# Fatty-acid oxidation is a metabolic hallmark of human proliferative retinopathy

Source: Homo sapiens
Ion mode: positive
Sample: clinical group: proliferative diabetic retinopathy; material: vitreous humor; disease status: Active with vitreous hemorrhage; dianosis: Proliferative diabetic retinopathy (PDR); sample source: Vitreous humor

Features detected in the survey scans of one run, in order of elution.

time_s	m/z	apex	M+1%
112	385.186	1.1e5	-
113	279.076	1.8e6	16
113	318.191	1.7e6	15
113	291.180	1.5e6	14
113	178.086	1.0e6	-
113	123.117	9.8e5	-
113	308.207	7.4e5	-
113	157.086	6.2e5	-
113	213.148	6.1e5	-
113	332.170	5.7e5	-
113	239.164	5.1e5	-
113	255.159	5.1e5	-
113	392.228	4.3e5	-
113	273.170	4.2e5	-
113	173.081	4.2e5	-
113	311.185	3.5e5	-
113	153.127	3.5e5	-
113	205.159	2.9e5	-
113	261.242	2.9e5	-
113	360.202	2.5e5	-
113	327.180	2.3e5	-
113	357.191	2.2e5	-
113	330.191	1.9e5	-
113	295.154	1.5e5	-
113	306.155	1.4e5	-
113	237.112	1.4e5	-
113	348.165	1.4e5	-
113	374.181	1.4e5	-
113	343.175	1.3e5	-
113	462.233	1.2e5	-
113	113.060	1.6e6	7
113	195.138	1.3e6	-
113	127.075	9.2e5	-
113	171.101	7.8e5	-
113	193.122	6.5e5	-
113	241.143	4.9e5	-
113	641.261	4.7e5	38
113	276.144	4.5e5	-
113	210.112	3.8e5	-
113	221.154	3.6e5	-
113	241.107	3.5e5	-
113	215.128	3.3e5	-
113	325.201	2.9e5	-
113	374.217	2.9e5	-
113	262.165	2.8e5	-
113	316.176	2.8e5	-
113	141.055	2.7e5	-
113	346.186	2.4e5	-
113	189.148	2.2e5	-
113	249.149	2.0e5	-
113	205.122	1.9e5	-
113	309.170	1.9e5	-
113	464.249	1.6e5	-
113	350.181	1.4e5	-
113	256.154	1.4e5	-
113	486.160	1.4e5	-
113	420.259	1.4e5	-
113	420.223	1.4e5	-
113	329.159	1.4e5	-
113	259.154	1.3e5	-
114	229.143	4.1e5	-
114	508.208	3.5e5	-
114	244.154	2.8e5	-
114	404.228	2.0e5	-
114	315.144	1.7e5	-
114	325.165	1.5e5	-
114	274.165	1.3e6	-
114	107.070	5.5e5	-
114	272.149	4.9e5	-
114	257.138	4.7e5	-
114	111.044	4.4e5	-
114	303.289	3.1e5	-
114	274.128	2.9e5	-
114	480.213	2.6e5	-
114	355.284	2.5e5	-
114	306.300	1.7e5	-
114	85.028	1.5e5	-
114	203.143	1.4e5	-
114	102.091	1.2e5	-
114	485.167	1.2e5	-
115	289.274	9.8e5	20
115	133.065	8.2e5	-
115	91.054	6.6e5	-
115	299.149	3.9e5	-
115	320.170	3.4e5	-
115	199.133	2.8e5	-
115	246.170	2.5e5	-
115	556.442	2.2e5	-
115	368.388	1.9e5	-
115	491.192	1.8e5	-
115	312.159	1.5e5	-
115	364.233	1.4e5	-
115	239.128	8.0e5	-
115	366.373	7.1e5	35
115	454.172	6.3e5	-
115	564.498	3.6e5	-
115	446.254	2.6e5	-
115	170.027	1.7e5	-
115	105.033	1.5e5	-
115	570.457	1.3e5	-
